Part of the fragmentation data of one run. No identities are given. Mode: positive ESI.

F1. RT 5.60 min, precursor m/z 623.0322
331.9442 8
351.9525 7
353.9482 4
393.9653 19
413.9705 10
415.9674 9
455.9859 12
457.9789 5
475.9917 17
477.9851 31
540.0043 80
541.0064 8
558.0150 27
623.0320 100

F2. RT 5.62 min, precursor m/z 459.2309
139.0161 13
153.0213 53
154.0280 12
164.0140 34
166.0290 14
176.0136 14
178.0307 49
194.0273 40
196.0436 20
210.0231 11
222.0247 21
240.0356 100
371.2387 28
373.2551 10

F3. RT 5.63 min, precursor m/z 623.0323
331.9452 10
351.9527 5
393.9626 15
395.9601 4
413.9706 11
415.9688 11
455.9827 12
475.9898 16
477.9854 29
540.0045 80
541.0054 8
558.0143 25
623.0319 100

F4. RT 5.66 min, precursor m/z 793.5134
168.9938 22
171.0092 37
193.0311 17
277.2042 24
301.2050 54
303.2211 53
319.2166 35
329.2017 44
347.2124 84
348.2150 18
365.2239 100
366.2271 30
395.2107 21
397.2506 26

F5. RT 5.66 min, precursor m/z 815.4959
184.0537 4
343.2152 24
344.2172 6
373.2289 4
375.2466 2
419.2349 100
420.2385 26
421.2433 3
463.2585 2

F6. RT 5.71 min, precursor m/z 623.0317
289.9289 6
331.9452 10
351.9524 6
353.9493 6
393.9634 16
413.9707 11
415.9667 12
455.9838 12
475.9906 20
477.9864 30
540.0049 85
541.0062 9
558.0161 30
623.0320 100

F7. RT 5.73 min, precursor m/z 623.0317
289.9323 5
331.9443 10
351.9514 9
393.9651 25
395.9598 4
413.9694 12
415.9671 13
455.9841 17
475.9887 20
477.9855 36
540.0045 92
541.0067 9
558.0154 30
623.0322 100

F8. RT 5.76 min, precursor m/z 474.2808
95.0592 19
139.0176 25
153.0193 29
164.0138 86
166.0306 40
192.0488 24
194.0624 18
210.0235 100
251.0340 79
254.0515 30
307.0985 98
363.1607 75
371.2360 31
384.2430 26

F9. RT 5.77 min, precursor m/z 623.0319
289.9302 4
331.9457 10
351.9500 6
393.9641 17
413.9705 10
415.9667 12
455.9828 15
457.9795 4
475.9919 16
477.9865 28
540.0043 74
541.0076 8
558.0131 26
623.0322 100

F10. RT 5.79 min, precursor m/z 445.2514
81.0417 5
211.0974 5
231.0025 4
311.1086 8
369.2326 100
370.2372 20
385.2005 18
400.2737 4
401.2543 9
403.2070 44
404.2122 18
421.2191 14
443.3264 16
445.2502 89

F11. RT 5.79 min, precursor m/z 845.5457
150.9816 16
168.9935 26
299.2251 34
305.2367 20
309.2105 14
327.2225 75
328.2244 15
329.2375 34
345.2341 46
355.2177 48
373.2301 96
374.2332 25
391.2407 100
392.2438 33

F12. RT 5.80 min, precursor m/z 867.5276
369.2313 25
370.2373 6
401.2612 3
445.2508 100
446.2544 27
447.2552 4

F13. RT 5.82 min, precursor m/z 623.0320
289.9322 5
331.9438 10
351.9538 6
393.9646 17
395.9643 5
413.9706 10
415.9681 10
455.9825 15
475.9915 17
477.9846 32
540.0041 88
541.0031 9
558.0146 27
623.0312 100

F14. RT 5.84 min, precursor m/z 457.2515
95.0597 3
109.0762 3
139.0167 5
155.0120 4
163.0553 3
178.0314 5
179.0469 3
240.0337 2
425.2246 76
426.2263 22
427.2293 3
440.2416 2
455.2394 2
457.2505 100

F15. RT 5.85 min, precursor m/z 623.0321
289.9354 5
331.9437 6
351.9519 5
393.9632 16
413.9691 11
415.9659 11
455.9836 15
457.9794 5
475.9920 17
477.9846 33
540.0048 86
541.0082 10
558.0135 24
623.0320 100

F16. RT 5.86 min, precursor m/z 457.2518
139.0166 9
155.0107 4
165.0334 5
178.0287 3
179.0507 10
204.0487 3
205.0672 3
357.2300 4
425.2231 99
426.2263 29
427.2319 5
441.2494 3
455.2329 5
457.2507 100

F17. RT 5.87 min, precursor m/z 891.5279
395.2112 2
425.2249 21
426.2294 6
455.2375 3
457.2513 100
458.2548 25
459.2580 6
481.2541 2

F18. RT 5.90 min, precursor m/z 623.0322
289.9298 6
331.9433 9
351.9516 7
393.9633 22
413.9702 13
415.9666 12
455.9811 16
457.9771 7
475.9897 18
477.9854 32
540.0035 92
541.0065 11
558.0146 29
623.0318 100

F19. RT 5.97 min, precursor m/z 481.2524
139.0136 1
178.0314 1
346.2096 1
367.2115 1
395.2121 21
396.2149 5
397.2272 1
416.2708 1
437.2215 2
443.1866 1
461.1964 1
479.2147 1
479.2661 1
481.2519 100

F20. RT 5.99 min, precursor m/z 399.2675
95.0580 8
97.0750 8
121.0779 10
125.0358 10
135.0948 9
139.0531 12
152.9973 30
171.0098 8
261.2079 12
279.2193 31
280.2239 7
303.2192 7
349.2284 100
350.2309 20

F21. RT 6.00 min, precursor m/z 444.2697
139.0166 7
150.0332 10
153.0219 27
154.0279 10
178.0310 100
179.0351 16
180.0473 43
224.0395 70
225.0426 14
355.2493 30
367.2105 7
371.2378 13
398.2633 15
399.2383 7

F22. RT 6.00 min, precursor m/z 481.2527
105.0434 2
139.0162 2
154.0286 2
178.0316 3
351.2653 3
395.2128 66
396.2160 16
397.2211 6
416.2734 2
431.2609 2
437.2230 2
449.2737 4
479.2305 8
481.2531 100

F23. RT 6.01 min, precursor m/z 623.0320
289.9307 6
331.9437 11
351.9527 7
353.9500 4
393.9635 20
413.9706 10
415.9649 9
455.9814 15
475.9892 16
477.9840 31
540.0038 87
541.0075 9
558.0142 27
623.0318 100

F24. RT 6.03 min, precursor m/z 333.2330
119.0243 7
133.0415 16
139.0167 51
143.0270 6
147.0216 19
147.0583 17
153.0324 7
161.0390 56
163.0553 15
165.0347 51
175.0564 23
179.0515 100
180.0532 8
189.0727 6

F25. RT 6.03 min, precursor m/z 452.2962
123.0199 14
139.0164 100
140.0201 7
155.0132 30
161.0390 7
165.0338 27
179.0514 53
197.0262 7
287.2249 8
305.2365 14
315.2207 13
333.2327 44
334.2352 8
375.2453 10

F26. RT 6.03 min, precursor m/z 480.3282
139.0169 22
155.0132 20
156.0185 7
165.0347 9
179.0520 13
180.0555 12
333.2318 15
334.2334 28
376.2469 8
393.1953 15
394.1939 12
395.2126 100
396.2180 25
449.2213 9

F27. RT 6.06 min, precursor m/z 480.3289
139.0143 2
140.9929 3
149.0354 3
177.0331 3
394.1957 2
395.2137 100
396.2156 25
397.2269 6
398.2246 3
432.3057 2
438.2329 2
445.1927 3
449.2224 65
450.2254 12

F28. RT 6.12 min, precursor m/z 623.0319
289.9312 6
331.9462 9
351.9519 8
393.9648 19
413.9724 11
415.9661 13
455.9826 15
457.9796 5
475.9916 17
477.9854 29
540.0043 85
541.0084 9
558.0143 28
623.0323 100

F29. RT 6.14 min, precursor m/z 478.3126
95.0579 3
109.0742 3
121.0770 2
139.0169 32
140.0203 3
155.0118 16
165.0353 5
179.0511 17
193.0677 3
205.0696 3
359.2516 7
395.2123 100
396.2147 22
397.2253 9

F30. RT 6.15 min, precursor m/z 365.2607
123.0200 36
137.0368 8
149.0384 28
151.0177 7
161.0392 26
163.0547 18
165.0344 10
167.0144 6
175.0563 21
189.0736 6
329.2392 5
347.2494 100
348.2524 16
365.2597 13

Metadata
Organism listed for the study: Several mushrooms species
Instrument: impact HD
This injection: material: mushroom fruiting body tissue; extract: methanol; setting: wild collected, mushroom festival, rural
Study: Mount Pisgah Mushrooms 2019 Samples
Keywords: Mushrooms, Mount Pisgah
